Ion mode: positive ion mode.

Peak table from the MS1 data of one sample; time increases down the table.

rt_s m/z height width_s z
58 534.157 5.1e1 3 -
58 489.189 5.0e1 5 -
58 460.026 1.7e2 8 -
58 475.174 1.4e2 6 -
58 182.031 1.4e2 6 -
58 967.261 1.3e2 7 1
58 476.164 1.2e2 9 -
58 462.181 1.0e2 7 -
58 747.139 9.3e1 5 -
58 527.104 9.2e1 5 -
58 797.145 7.4e1 4 -
58 479.998 6.5e1 5 -
58 923.010 6.4e1 6 -
58 1388.064 6.2e1 4 -
58 118.033 5.3e1 5 -
58 823.089 5.3e1 5 -
58 1372.087 5.0e1 4 -
58 1071.293 4.6e1 6 -
58 667.171 4.1e1 4 -
59 795.149 1.7e2 4 -
59 819.112 1.4e2 6 1
59 234.002 1.3e2 6 -
59 681.142 1.3e2 3 -
59 599.127 1.2e2 5 -
59 132.048 1.1e2 6 -
59 325.080 1.1e2 7 -
59 491.160 1.1e2 5 1
59 399.054 1.1e2 6 -
59 897.074 9.8e1 5 1
59 683.150 9.2e1 4 -
59 128.053 8.9e1 6 -
59 380.081 8.5e1 7 -
59 1101.172 8.5e1 4 -
59 541.120 8.4e1 6 -
59 754.261 7.8e1 4 -
59 558.113 7.8e1 5 1
59 1078.088 7.5e1 5 -
59 569.168 7.2e1 4 -
59 276.003 7.1e1 6 -
59 684.071 7.0e1 5 -
59 162.075 6.5e1 6 -
59 340.085 6.4e1 7 -
59 781.131 6.3e1 4 -
59 432.170 5.8e1 7 -
59 210.060 5.4e1 4 -
59 191.101 5.4e1 3 -
59 519.177 4.7e1 4 -
59 1404.059 4.3e1 2 1
59 917.025 7.0e1 4 -
59 162.077 6.7e1 7 -
59 919.041 6.4e1 4 -
59 1065.083 6.1e1 3 -
59 519.168 6.0e1 5 -
59 929.027 5.4e1 6 1
59 1102.159 5.3e1 4 -
59 1406.056 5.0e1 5 -
59 853.069 4.9e1 4 -
59 1408.054 4.7e1 4 -
59 595.077 4.4e1 6 -
59 925.015 3.8e1 4 -
59 940.980 3.7e1 6 -
60 956.971 1.7e2 6 1
60 664.118 1.1e2 7 -
60 822.088 1.0e2 4 -
60 482.104 9.0e1 7 -
60 851.071 7.5e1 5 -
60 1066.068 6.2e1 6 -
60 842.092 5.7e1 3 -
60 1390.060 5.3e1 5 -
60 1426.021 5.1e1 2 -
60 640.072 5.0e1 5 -
60 653.045 3.9e1 4 -
61 134.045 8.5e1 8 -
61 682.997 7.3e1 7 -
61 686.015 1.4e2 5 -
61 1063.069 4.8e1 2 -
61 467.973 4.7e1 4 -
61 960.969 4.3e1 5 -
61 414.017 4.2e1 5 -
62 495.971 1.7e2 11 -
62 720.954 3.9e1 5 -
62 230.989 1.5e2 11 -
62 491.974 1.1e2 13 -
62 593.072 9.7e1 11 -
62 688.007 7.8e1 6 -
62 440.986 7.1e1 6 -
62 628.004 6.0e1 8 -
62 718.032 5.8e1 6 -
62 702.027 4.8e1 9 -
62 652.052 4.7e1 5 -
62 265.010 4.2e1 3 -
62 723.952 4.2e1 4 -
62 178.035 4.0e1 10 -
63 129.021 8.2e1 6 -
63 452.999 4.8e1 8 -
63 414.011 3.8e1 8 -
63 591.070 1.7e2 6 -
63 720.017 4.4e1 8 -
64 384.974 6.8e1 3 -
64 291.976 5.1e1 5 -
64 456.993 4.8e1 8 -
64 139.000 3.8e1 6 -
64 289.980 8.3e1 5 -
64 304.151 7.0e1 4 -
65 294.957 4.0e1 3 -
65 533.066 1.8e2 7 1
65 454.996 1.1e2 13 -
65 127.039 5.0e1 14 -
65 150.059 4.3e1 7 -
66 429.017 6.5e1 10 -
66 531.065 5.2e1 4 -
66 177.048 5.2e1 5 -
66 186.980 5.1e1 5 -
66 411.005 4.8e1 8 -
66 145.051 3.6e1 9 -
66 445.041 3.5e1 5 -
66 473.006 4.1e1 8 -
67 131.039 4.1e1 4 -
67 271.971 6.9e1 7 -
67 182.974 5.6e1 5 -
68 335.975 6.5e1 10 -
68 401.023 3.6e1 4 -
68 157.013 4.6e1 14 -
69 129.023 4.4e1 3 -
69 357.951 3.6e1 4 -
69 310.978 3.5e1 8 -
69 382.978 1.6e2 11 -
69 229.966 1.4e2 4 -
69 384.974 6.6e1 6 -
69 250.967 5.7e1 7 -
69 451.851 5.3e1 5 -
69 534.061 3.7e1 3 -
69 380.978 3.6e1 10 -
70 394.982 6.5e1 10 -
70 452.852 6.0e1 4 -
70 190.951 5.0e1 10 -
70 379.969 4.1e1 5 -
70 322.968 1.7e2 4 -
70 277.971 1.4e2 5 -
70 233.970 1.4e2 8 -
70 321.961 8.5e1 7 -
70 328.961 6.2e1 6 -
70 187.981 5.7e1 4 -
70 185.971 5.4e1 11 -
70 317.964 5.4e1 6 -
70 291.014 5.2e1 3 -
70 454.856 4.4e1 8 -
70 179.057 3.9e1 5 -
70 338.966 3.8e1 6 -
71 398.987 9.4e1 11 -
71 450.847 5.8e1 6 -
71 169.977 5.0e1 7 -
71 454.847 4.8e1 7 -
71 518.869 4.2e1 5 -
71 183.969 4.2e1 4 -
71 449.851 3.5e1 7 -
71 229.969 1.3e2 10 -
71 366.978 9.5e1 8 -
71 415.006 4.9e1 4 -
71 368.974 4.6e1 5 -
71 131.033 3.6e1 7 -
72 281.053 6.2e1 10 -
72 393.986 4.3e1 10 -
72 169.973 3.9e1 3 -
72 172.975 3.6e1 9 -
73 308.976 5.5e1 9 -
73 338.971 4.4e1 5 -
74 177.044 1.1e2 6 -
74 182.968 8.5e1 7 -
74 271.973 8.2e1 6 -
74 326.975 8.1e1 4 -
74 154.969 5.9e1 9 -
74 368.982 3.9e1 5 -
75 128.951 4.7e1 11 -
75 142.991 4.7e1 12 -
76 139.988 7.1e1 20 -
77 140.996 1.3e2 16 -
77 101.966 1.2e2 20 -
77 297.083 9.6e1 25 -
77 114.958 7.8e1 21 -
77 281.052 7.4e1 10 -
77 158.963 6.6e1 18 -
77 125.968 3.7e1 6 -
77 186.978 1.2e2 10 -
77 298.087 5.0e1 13 -
77 128.953 4.1e1 11 -
77 185.982 3.5e1 11 -
78 243.978 5.2e1 8 -
78 182.031 1.8e2 2 -
78 720.028 1.7e2 2 -
78 686.006 1.0e2 3 -
78 671.989 7.2e1 3 -
78 341.002 7.1e1 5 -
78 243.974 6.5e1 12 -
78 118.032 6.5e1 2 -
78 702.019 4.7e1 2 -
78 408.988 4.0e1 7 -
78 132.048 3.9e1 2 -
78 223.065 3.9e1 6 -
78 171.991 3.6e1 3 -
78 278.970 3.6e1 8 -
78 615.988 3.5e1 2 -
79 356.153 1.2e2 3 -
79 382.039 8.0e1 4 -
79 124.040 7.4e1 2 -
79 673.988 5.2e1 4 -
79 189.042 4.6e1 5 -
80 263.019 6.2e1 5 -
80 298.093 3.7e1 5 -
81 154.966 4.4e1 4 -
81 142.991 5.8e1 13 -
81 231.977 4.9e1 5 -
81 113.964 4.6e1 11 -
81 149.935 4.0e1 4 -
81 116.951 3.4e1 7 -
82 140.953 3.6e1 14 -
82 186.979 1.1e2 5 -
82 119.017 4.3e1 5 -
82 157.975 3.7e1 9 -
83 137.028 4.2e1 6 -
83 134.042 3.7e1 6 -
83 117.961 4.3e1 6 -
84 133.032 1.5e2 8 -
84 473.004 3.5e1 10 -
84 456.993 5.8e1 10 -
84 154.969 4.5e1 9 -
84 384.966 4.0e1 5 -
84 100.508 3.6e1 13 -
85 308.977 4.9e1 10 -
85 564.883 4.2e1 3 -
85 521.907 4.2e1 5 -
85 227.976 3.7e1 5 -
85 452.998 3.5e1 4 -
85 454.996 1.2e2 13 -
85 201.958 5.4e1 11 -
85 104.053 5.2e1 8 -
85 158.961 4.4e1 6 -
86 287.972 1.1e2 4 -
86 233.058 1.0e2 8 -
86 186.981 9.2e1 9 -
86 433.868 3.6e1 6 -
87 296.958 5.7e1 14 -
87 292.966 5.4e1 6 -
87 411.008 5.0e1 4 -
87 308.607 4.7e1 3 -
87 308.514 4.4e1 4 -
87 745.136 1.1e2 4 -
87 251.071 8.3e1 5 -
87 162.021 6.4e1 9 -
87 627.999 5.1e1 8 -
87 330.117 3.7e1 9 -
88 340.081 1.7e2 10 -
89 566.861 6.0e1 4 -
89 542.071 4.7e1 6 -
89 188.982 3.9e1 4 -
89 746.141 3.5e1 9 -
89 139.001 1.7e2 5 -
89 664.118 1.1e2 5 -
89 204.963 5.8e1 7 -
89 524.060 4.2e1 6 -
89 567.865 4.2e1 8 -
89 450.939 3.9e1 4 -
89 428.037 3.5e1 4 -
90 291.972 1.7e2 12 -
90 287.969 1.3e2 10 -
90 294.960 1.3e2 11 -
90 433.979 8.9e1 7 1
90 230.990 8.1e1 9 -
90 123.055 6.0e1 4 -
90 422.971 5.9e1 9 -
90 175.024 5.3e1 6 -
90 104.106 4.8e1 3 -
90 111.008 4.7e1 9 -
90 215.015 4.4e1 5 -
90 215.140 3.4e1 4 -
90 444.974 1.2e2 4 -
90 568.865 7.7e1 7 1
90 565.866 5.7e1 3 -
90 215.019 5.1e1 6 -
90 562.870 4.1e1 3 -
91 230.987 6.2e1 5 -
91 147.029 6.0e1 6 -
91 157.013 6.0e1 13 -
91 606.050 5.1e1 4 -
91 813.893 4.9e1 7 -
91 426.972 4.2e1 7 -
91 157.976 4.0e1 7 -
91 692.001 6.2e1 6 -
91 813.875 5.4e1 4 -
91 358.942 4.6e1 7 -
91 810.889 4.6e1 6 -
91 589.974 4.5e1 5 -
91 652.053 3.7e1 5 -
91 359.942 3.6e1 8 -
92 691.986 6.5e1 5 -
92 1178.964 3.7e1 8 -
92 680.997 3.7e1 5 -
92 361.953 1.0e2 8 -
92 603.036 4.6e1 6 -
92 590.977 4.0e1 6 -
92 320.927 3.7e1 4 -
93 463.980 8.2e1 6 -
93 700.024 5.6e1 7 -
93 591.975 3.5e1 7 -
93 438.053 1.5e2 5 -
93 467.969 1.1e2 8 -
93 532.980 8.6e1 8 -
93 466.970 6.8e1 4 -
93 768.971 6.7e1 5 -
93 1056.916 6.6e1 4 1
93 469.969 5.7e1 7 -
93 855.066 5.6e1 4 -
93 923.039 4.4e1 3 -
93 698.020 4.2e1 8 -
93 449.001 4.0e1 3 -
94 416.012 1.4e2 6 -
94 128.053 1.1e2 5 -
94 465.970 1.1e2 9 -
94 691.004 9.1e1 8 -
94 656.032 8.4e1 7 -
94 253.961 8.1e1 9 -
94 875.113 7.7e1 3 -
94 275.999 7.5e1 6 -
94 936.014 6.4e1 4 -
94 937.016 6.3e1 5 -
94 924.021 6.1e1 5 -
94 744.945 5.6e1 6 -
94 950.035 5.3e1 3 -
94 636.024 5.2e1 2 -
94 770.969 5.2e1 4 -
94 609.053 4.9e1 5 -
94 733.043 4.7e1 8 -
94 1429.009 3.5e1 5 -
94 921.025 3.5e1 4 -
94 130.041 1.6e2 5 -
94 132.048 1.3e2 6 -
94 292.990 1.3e2 6 -
94 1425.992 1.1e2 6 -
94 465.975 1.1e2 5 -
94 461.982 1.1e2 9 -
94 325.077 1.0e2 6 -
94 1423.999 1.0e2 6 -
94 637.033 8.7e1 6 -
94 447.002 8.1e1 4 -
94 1058.907 7.6e1 7 -
94 297.081 7.5e1 8 -
94 380.079 6.6e1 6 -
94 1055.906 5.8e1 6 -
94 478.005 5.6e1 6 -
94 1054.908 5.2e1 3 -
94 693.014 3.6e1 4 -
95 464.973 7.6e1 3 -
95 453.018 7.0e1 6 -
95 1060.915 6.5e1 3 1
95 147.069 6.3e1 5 -
95 407.015 5.7e1 4 -
95 495.467 5.1e1 4 -
95 323.924 4.2e1 8 -
95 1422.007 4.1e1 5 -
95 704.013 3.9e1 6 -
95 418.006 3.7e1 6 -
95 1052.904 3.5e1 5 1
95 460.025 1.1e2 8 -
95 1427.996 6.9e1 5 -
95 145.049 5.3e1 10 -
95 331.920 5.1e1 9 -
95 702.021 4.5e1 4 -
95 1429.994 4.4e1 4 -
95 746.946 4.2e1 6 -
95 127.039 4.1e1 10 -
95 592.482 3.7e1 3 1
96 251.966 1.4e2 8 -
96 734.035 1.3e2 9 -
96 706.016 1.1e2 3 -
96 948.054 8.6e1 6 -
96 1424.993 5.6e1 6 -
96 730.046 5.6e1 7 -
96 297.949 4.7e1 4 -
96 494.472 3.4e1 8 -
96 178.036 1.5e2 10 -
96 972.978 1.2e2 4 -
96 953.012 8.3e1 5 -
96 955.002 5.1e1 5 -
96 177.054 4.3e1 21 -
96 114.037 3.8e1 6 -
96 642.021 3.6e1 4 -
97 252.968 6.6e1 5 -
97 499.970 6.1e1 5 -
97 281.054 5.9e1 6 -
97 489.986 5.1e1 3 -
97 746.929 4.4e1 3 -
97 625.007 3.5e1 3 -
97 294.976 8.4e1 6 -
97 148.061 5.6e1 27 -
97 490.979 3.6e1 3 -
98 149.933 4.5e1 25 -
98 130.049 1.1e2 7 -
98 147.074 4.2e1 4 -
99 147.936 5.1e1 4 -
99 281.051 4.9e1 6 -
